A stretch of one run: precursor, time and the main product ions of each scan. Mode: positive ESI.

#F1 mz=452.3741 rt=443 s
435.366:100
239.147:35
436.368:31
133.085:17
285.277:7
177.109:7
329.304:6
221.138:4

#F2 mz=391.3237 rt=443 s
133.085:100
195.121:88
151.094:38
197.224:24
177.112:22
127.144:19
134.087:19
196.123:18
285.275:15
347.309:15
295.260:14
107.068:13
178.110:11
223.113:9
251.043:9
141.165:8
184.086:8
272.189:8

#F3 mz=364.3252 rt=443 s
151.095:100
347.313:61
133.084:28
348.316:15
152.097:11
285.276:6
127.148:5
197.221:4

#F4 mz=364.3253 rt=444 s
151.095:100
347.314:72
133.084:35
348.318:19
152.098:8
285.279:8
197.222:5

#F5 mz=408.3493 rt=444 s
391.338:100
392.341:43
195.120:40
133.084:25
393.344:13
177.108:7
127.147:6
197.223:5
107.069:4
196.123:4
151.094:4

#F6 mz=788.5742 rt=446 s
232.198:100
173.151:95
771.589:82
289.233:73
231.194:63
233.175:63
639.425:54
207.101:50
762.455:45
125.003:43
161.096:43
417.072:43
429.256:43
732.467:43
339.296:41
430.356:41
123.074:39
353.295:39

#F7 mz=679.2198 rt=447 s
365.133:100
337.102:45
366.137:18
338.105:10

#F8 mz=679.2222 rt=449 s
365.134:100
337.104:71
366.138:24
338.106:14
677.452:10
367.146:10
255.238:5
659.494:4
149.058:4
233.162:4
582.332:4
238.144:4
273.158:4
421.931:4

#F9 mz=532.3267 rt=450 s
435.366:100
452.392:79
436.367:29
239.145:23
309.279:18
141.112:12
453.399:12
275.151:10
529.354:10
365.139:10
437.376:10
121.095:9
177.054:8
384.735:8
205.089:8
393.236:8
171.098:7
199.168:7

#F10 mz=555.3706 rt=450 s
309.277:100
546.880:74
553.275:38
547.387:29
133.084:26
547.886:22
251.075:20
239.127:19
473.329:19
552.881:18
424.225:16
552.685:15
509.398:14
234.078:14
242.146:14
310.282:14
313.237:14
110.104:13

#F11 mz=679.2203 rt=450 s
365.136:100
337.104:51
366.139:31
338.107:14
367.137:8
368.139:6
457.350:5
198.131:5
160.118:5
427.306:4
677.456:4
210.151:4
541.418:4
353.183:4

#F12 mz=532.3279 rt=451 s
435.366:100
309.277:81
452.390:44
524.878:26
436.371:23
310.281:20
221.133:15
133.083:13
397.246:10
177.112:9
209.080:9
329.304:9
353.301:9
453.399:8
329.209:8
135.115:7
527.350:7
232.122:6

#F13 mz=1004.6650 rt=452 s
309.276:100
310.279:15
163.070:8
117.088:8
235.821:8
183.115:7
185.115:7
291.210:7
738.897:7
143.104:7
491.370:7
631.332:7
809.307:7
119.088:7
127.112:7
353.295:7
107.084:7
159.113:7

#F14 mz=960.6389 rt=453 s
309.278:100
310.278:22
943.653:18
603.319:14
311.287:10
497.344:7
589.372:7
958.569:7
405.257:6
943.144:6
315.196:6
410.299:6
440.370:6
958.661:6
679.282:6
693.826:6
296.198:6
346.246:6

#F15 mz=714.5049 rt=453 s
283.260:100
284.265:40
712.005:23
177.107:19
365.154:17
697.508:17
363.783:16
133.083:16
703.510:15
698.508:13
711.442:13
711.505:12
108.090:11
239.120:11
378.189:11
681.451:11
123.043:10
273.167:10

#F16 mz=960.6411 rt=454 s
309.277:100
310.280:31
943.658:21
603.317:18
944.657:16
365.130:16
109.101:14
353.309:11
605.397:10
739.378:10
750.170:10
499.368:9
816.046:9
95.084:9
293.896:9
473.332:9
517.304:9
303.105:8

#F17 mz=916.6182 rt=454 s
309.277:100
310.279:24
900.643:11
365.138:11
677.978:9
789.995:8
605.305:8
235.204:7
565.951:7
912.562:6
107.086:6
211.094:6
111.118:5
113.095:5
191.180:5
201.165:5
483.425:5
603.316:5

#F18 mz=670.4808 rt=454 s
283.261:100
653.481:30
149.058:22
284.267:21
365.132:19
545.401:19
654.481:16
668.455:15
293.208:13
285.274:12
325.197:12
157.101:9
184.080:9
106.041:9
133.077:9
163.076:9
193.029:9
162.991:8

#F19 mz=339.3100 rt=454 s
337.102:100
115.074:9
163.076:9
257.244:8
93.069:7
221.227:7
125.138:6
92.055:5
303.296:5
337.329:5
141.106:5
189.088:5
153.127:5
270.277:5
337.059:5
97.099:5
239.240:5
277.207:5

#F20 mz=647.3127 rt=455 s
337.105:100
527.393:54
149.057:37
283.111:18
265.097:18
172.134:16
337.212:16
528.407:16
405.717:15
528.848:15
520.705:15
150.062:14
196.124:14
365.138:14
386.226:14
347.249:14
573.480:14
561.309:13

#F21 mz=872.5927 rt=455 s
309.277:100
310.281:26
855.608:17
311.284:13
365.143:12
503.283:8
595.338:7
97.099:7
99.044:6
249.110:6
773.386:6
151.115:5
205.135:5
250.137:5
503.327:5
856.599:5
185.053:5
209.109:5

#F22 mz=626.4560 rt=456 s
283.263:100
545.398:70
546.405:31
609.456:30
284.263:21
611.468:11
133.101:11
610.449:10
623.450:9
624.481:8
584.281:8
217.110:7
320.744:7
127.000:7
226.170:6
428.333:6
483.289:6
107.084:6

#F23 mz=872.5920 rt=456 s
309.277:100
310.281:24
855.603:18
133.083:10
311.284:9
856.598:8
177.107:6
135.116:5
365.135:4
513.349:4
706.996:4
595.328:4
857.617:4

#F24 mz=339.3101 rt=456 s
337.103:100
303.303:16
109.101:16
167.140:13
209.189:13
321.311:12
157.121:12
223.206:11
107.084:10
111.080:9
177.160:9
135.117:9
149.131:8
337.193:8
153.124:8
257.247:7
189.124:7
192.190:7

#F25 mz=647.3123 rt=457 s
337.101:100
527.394:64
645.460:44
543.380:28
567.383:24
636.948:24
338.109:21
239.087:20
149.053:20
195.053:20
391.275:20
243.120:19
287.145:17
637.456:16
133.086:15
567.452:15
237.070:13
643.517:13

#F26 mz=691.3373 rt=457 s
571.413:100
283.110:32
572.421:30
337.103:29
590.433:27
239.084:22
351.284:21
689.480:20
528.391:19
591.448:18
436.253:17
347.246:16
133.085:16
413.281:15
338.112:14
395.280:14
283.288:13
391.271:13

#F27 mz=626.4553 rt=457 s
545.402:100
546.403:47
339.182:11
296.177:11
395.366:11
283.260:10
133.084:10
610.456:9
284.260:9
566.431:9
167.088:8
189.039:8
343.240:8
591.429:8
109.059:8
170.194:8
221.134:8
273.223:8

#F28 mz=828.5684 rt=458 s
309.277:100
310.280:24
311.279:8
811.582:8
173.150:7
441.357:6
115.111:6
117.090:6
125.094:5
301.208:5
347.277:5
535.342:5
826.583:5
379.320:4
457.365:4
337.125:4
472.359:4
485.353:4

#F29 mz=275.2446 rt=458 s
257.246:100
258.250:32
103.074:7
149.133:6
131.105:6
187.166:5

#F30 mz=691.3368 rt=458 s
571.417:100
379.319:45
572.419:29
612.484:24
590.425:24
611.470:23
611.417:21
689.494:21
511.360:20
337.108:19
380.320:17
527.397:17
173.150:16
439.344:16
591.435:16
592.437:16
231.064:15
285.272:15

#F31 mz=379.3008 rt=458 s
337.232:100
331.217:63
338.229:51
151.093:49
337.100:49
377.271:49
361.306:48
227.238:42
313.211:42
252.084:38
362.316:38
135.094:37
241.033:37
337.268:37
333.207:33
133.086:32
161.083:32
221.154:32

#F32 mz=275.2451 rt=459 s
257.245:100
258.249:23
201.179:4
103.074:4
117.090:4
259.255:4
139.109:4

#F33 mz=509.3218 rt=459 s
239.236:100
257.246:62
507.344:50
283.172:32
506.355:29
137.129:22
471.348:18
493.406:18
507.357:17
105.070:17
197.079:16
121.101:15
221.217:14
467.319:13
473.368:13
211.130:12
495.242:12
275.255:12

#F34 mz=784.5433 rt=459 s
309.278:100
310.279:19
768.558:17
531.323:16
767.549:14
121.097:12
441.363:11
133.085:7
365.133:7
770.569:7
265.163:6
227.126:6
781.517:6
165.129:5
276.096:5
532.332:5
95.049:5
99.044:5

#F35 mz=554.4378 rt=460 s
537.606:100
538.610:28
133.127:21
177.167:16
327.302:13
343.427:13
301.302:12
283.262:10
539.612:8
331.315:7
221.206:6
265.249:6
493.568:6
328.318:6
239.225:6
406.483:5
413.467:5
295.239:5

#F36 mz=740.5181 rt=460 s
309.375:100
310.378:18
723.753:18
337.209:6
221.206:6
123.155:6
173.150:6
311.377:4
463.399:4

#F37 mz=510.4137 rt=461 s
493.720:100
494.726:26
283.355:18
133.170:15
177.223:14
284.357:6
239.301:5

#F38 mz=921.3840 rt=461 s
177.201:100
201.239:41
566.320:36
377.432:33
545.580:32
105.098:31
599.663:28
799.889:27
322.130:26
178.206:23
919.054:23
678.408:22
745.807:21
918.054:18
378.436:17
546.588:17
255.317:15
320.139:14

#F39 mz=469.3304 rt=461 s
450.672:100
449.669:98
239.301:94
240.304:42
133.168:39
177.221:32
157.184:20
221.276:18
399.493:14
466.697:13
134.176:12
253.179:12
296.790:12
91.106:11
193.240:11
271.342:11
274.202:11
120.047:11

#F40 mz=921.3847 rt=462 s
177.144:100
105.065:86
790.239:82
509.491:68
678.197:61
917.763:53
320.036:36
545.399:35
201.166:34
123.079:33
178.148:33
183.163:33
268.081:32
546.406:30
566.139:30
377.317:28
477.403:28
800.647:27

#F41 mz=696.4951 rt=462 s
309.375:100
679.711:40
337.208:25
353.182:24
107.117:20
310.377:17
365.249:15
694.731:15
91.085:14
680.708:13
121.141:13
225.231:13
480.469:13
137.139:12
693.662:12
393.289:11
471.502:11
173.179:10

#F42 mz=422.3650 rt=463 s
405.354:100
195.121:43
406.359:20
133.085:12
177.109:11
299.293:6
407.361:5
151.094:5

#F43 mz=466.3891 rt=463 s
449.381:100
133.084:47
239.148:46
450.385:34
177.108:16
299.292:11
315.280:8
343.320:7
448.370:7
356.283:6
109.100:6
240.155:6
191.100:6
196.126:6
211.238:6
177.157:5
347.163:5
161.136:5

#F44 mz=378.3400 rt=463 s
151.095:100
361.328:66
133.084:36
362.331:20
299.290:14
152.099:10
337.105:8
155.176:7
107.071:6
103.075:5
121.101:5
240.077:5
111.116:4
278.211:4

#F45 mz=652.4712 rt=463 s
337.102:100
309.276:81
635.471:26
338.107:21
415.233:18
365.136:16
310.279:14
636.470:11
368.202:10
151.113:10
366.127:10
137.033:10
441.221:10
99.075:8
119.090:8
105.067:8
141.089:8
151.094:8

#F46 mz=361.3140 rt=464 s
163.073:100
105.032:31
151.094:19
164.077:13
133.084:8

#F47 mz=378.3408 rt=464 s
151.095:100
361.328:84
133.084:28
362.332:21
152.099:7
127.147:7
299.292:5

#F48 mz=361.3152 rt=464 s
163.074:100
105.032:33
164.076:25
151.094:17
133.082:8
106.036:8
211.245:5
341.300:5
141.160:4
152.098:4

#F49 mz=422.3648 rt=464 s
405.353:100
195.121:80
406.359:27
133.086:17
177.107:16
339.282:12
211.237:11
407.362:10
299.297:9
196.119:8
343.311:7
317.305:6
340.289:6
111.120:5
332.732:5
134.093:4
281.227:4
376.350:4

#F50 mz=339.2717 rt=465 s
337.102:100
265.255:5
247.240:5
322.211:4

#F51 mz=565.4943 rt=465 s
265.250:100
283.261:53
247.240:17
529.495:16
266.254:15
547.505:12
284.264:7
309.276:5
121.100:4
149.130:4
199.168:4
530.500:4

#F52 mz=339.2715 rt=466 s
337.102:100
262.254:4

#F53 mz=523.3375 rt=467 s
309.278:100
521.213:80
521.346:75
211.090:34
283.174:30
257.244:27
310.286:26
155.143:23
123.118:21
162.106:21
325.224:21
145.070:20
127.105:19
191.120:19
203.183:19
520.371:19
107.086:19
121.101:19

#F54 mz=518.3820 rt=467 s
313.271:100
245.135:75
309.275:72
483.367:67
227.126:66
243.118:36
484.370:33
310.280:30
246.139:19
314.275:18
504.395:18
475.306:17
503.392:17
515.362:13
111.078:12
177.088:12
189.107:12
481.342:11

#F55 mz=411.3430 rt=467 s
203.177:100
396.421:86
409.345:85
91.058:52
133.066:50
393.345:50
395.362:50
141.068:48
130.074:47
239.236:47
252.058:45
349.319:45
109.059:43
173.014:43
355.297:43
141.124:41
161.090:41
237.144:41

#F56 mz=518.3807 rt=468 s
245.136:100
227.127:69
313.271:65
483.366:38
314.274:24
484.371:22
228.130:14
246.143:10
123.077:10
177.090:9
243.118:9
125.094:9
515.370:9
178.098:7
171.102:7
485.371:6
187.089:5
107.086:5

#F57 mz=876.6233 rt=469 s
859.637:100
521.337:39
860.639:31
283.259:26
313.307:25
221.143:22
365.130:20
145.104:20
523.444:20
323.233:19
874.560:19
97.063:18
201.165:18
337.213:18
269.287:18
288.205:18
358.348:18
141.162:17

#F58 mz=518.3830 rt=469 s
313.272:100
245.138:89
483.367:58
227.126:47
481.351:33
484.363:27
243.122:26
314.274:25
482.354:16
228.127:14
246.139:9
125.097:8
177.088:8
485.366:7
169.129:7
483.438:6
107.080:6
123.080:6

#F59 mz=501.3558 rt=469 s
313.272:100
245.135:77
227.127:69
483.365:66
481.351:38
314.275:29
243.122:27
484.367:24
482.358:19
467.372:18
105.067:17
246.141:16
365.130:16
171.098:15
247.143:15
228.128:15
501.357:14
143.068:13

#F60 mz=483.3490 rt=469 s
481.361:100
101.058:78
141.113:78
171.098:71
201.145:66
109.101:63
411.288:63
123.076:61
163.105:59
239.241:59
240.238:56
205.100:54
295.220:54
308.190:54
339.303:54
436.354:54
213.136:51
248.981:51

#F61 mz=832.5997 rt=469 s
521.342:100
815.611:84
816.611:61
523.364:37
133.084:28
365.138:22
227.127:22
518.396:20
817.604:20
830.638:20
209.076:18
519.366:18
829.577:18
205.126:16
233.175:16
488.311:16
117.090:15
291.149:15

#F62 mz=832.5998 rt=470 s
815.604:100
521.348:67
816.608:60
523.362:52
221.137:44
133.084:34
817.602:34
265.159:30
309.187:28
357.334:22
343.149:21
118.092:21
337.102:20
485.303:20
177.112:19
299.736:19
483.364:18
233.081:18

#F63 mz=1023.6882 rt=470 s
523.361:100
524.363:26
521.344:14
525.365:4
484.368:4

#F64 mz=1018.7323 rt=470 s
523.359:100
483.367:41
518.403:23
227.125:18
313.272:17
245.137:15
524.362:13
521.341:12
484.371:10
501.376:10
519.409:7
189.110:6
171.102:5
125.096:4
520.408:4

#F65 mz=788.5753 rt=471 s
771.581:100
133.084:35
772.590:34
365.137:29
177.111:23
313.310:18
221.136:17
184.072:17
111.114:12
773.581:10
353.218:9
178.111:9
265.153:9
233.071:8
337.104:8
309.284:7
369.157:7
460.420:7

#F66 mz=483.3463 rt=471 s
481.369:100
227.125:79
267.191:58
281.193:53
436.372:51
189.110:47
240.244:46
435.372:43
451.336:42
227.158:39
239.154:36
112.083:35
239.241:35
303.310:35
172.100:33
283.185:33
141.112:32
233.118:32

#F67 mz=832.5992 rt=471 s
483.367:100
523.353:98
816.608:88
365.137:83
815.605:72
125.097:68
335.189:50
411.359:50
173.153:47
591.354:47
265.168:45
519.334:43
263.057:42
487.341:42
163.149:40
179.127:40
227.132:40
283.251:40

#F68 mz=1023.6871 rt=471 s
523.360:100
524.361:47
483.365:13
525.363:12
484.381:11
550.388:10
529.268:10
665.439:10
561.390:8
1020.542:8
153.164:8
521.364:7
171.064:7
437.265:7
580.458:7
156.078:7
175.134:7
529.358:7

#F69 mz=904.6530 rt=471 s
173.151:100
231.197:96
496.370:89
289.240:83
887.668:80
504.381:72
549.376:67
411.350:61
291.224:59
288.121:57
167.114:54
535.371:54
183.044:52
233.105:52
447.313:52
487.745:52
495.369:52
114.087:50

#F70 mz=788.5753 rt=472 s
771.580:100
365.132:42
772.581:41
133.086:37
177.110:23
131.074:15
449.318:15
313.304:14
727.558:14
773.577:14
117.091:13
371.223:13
221.139:11
785.565:11
283.272:10
786.573:10
463.411:10
199.030:9

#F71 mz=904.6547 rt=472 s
173.154:100
231.195:93
495.362:77
365.135:71
227.125:63
115.110:59
887.670:56
232.195:45
347.279:45
497.367:44
496.362:42
195.139:40
292.222:34
310.698:34
455.370:34
481.294:34
117.091:33
482.352:33

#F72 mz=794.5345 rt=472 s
365.134:100
790.615:89
791.623:86
450.325:79
449.323:50
131.074:41
559.832:37
435.138:36
149.124:34
217.981:34
241.074:34
434.300:34
105.034:33
123.114:33
153.090:33
153.977:33
197.007:33
337.112:33

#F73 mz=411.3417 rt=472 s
107.084:100
395.360:79
213.158:77
375.305:65
139.077:63
289.289:58
327.186:58
394.339:58
97.101:56
123.114:56
129.067:56
250.172:56
345.104:56
349.108:56
133.103:53
151.111:53
227.143:53
251.170:53

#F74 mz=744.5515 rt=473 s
727.555:100
728.558:43
133.085:26
177.109:26
313.303:14
357.335:12
503.304:12
729.560:10
309.184:10
117.089:9
397.242:8
221.135:8
265.163:7
337.104:7
730.572:7
353.215:7
225.258:6
97.101:5

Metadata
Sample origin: Homo sapiens
Acquired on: maXis
Preparation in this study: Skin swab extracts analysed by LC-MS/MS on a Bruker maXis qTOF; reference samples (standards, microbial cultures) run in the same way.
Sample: material: skin swab
Study: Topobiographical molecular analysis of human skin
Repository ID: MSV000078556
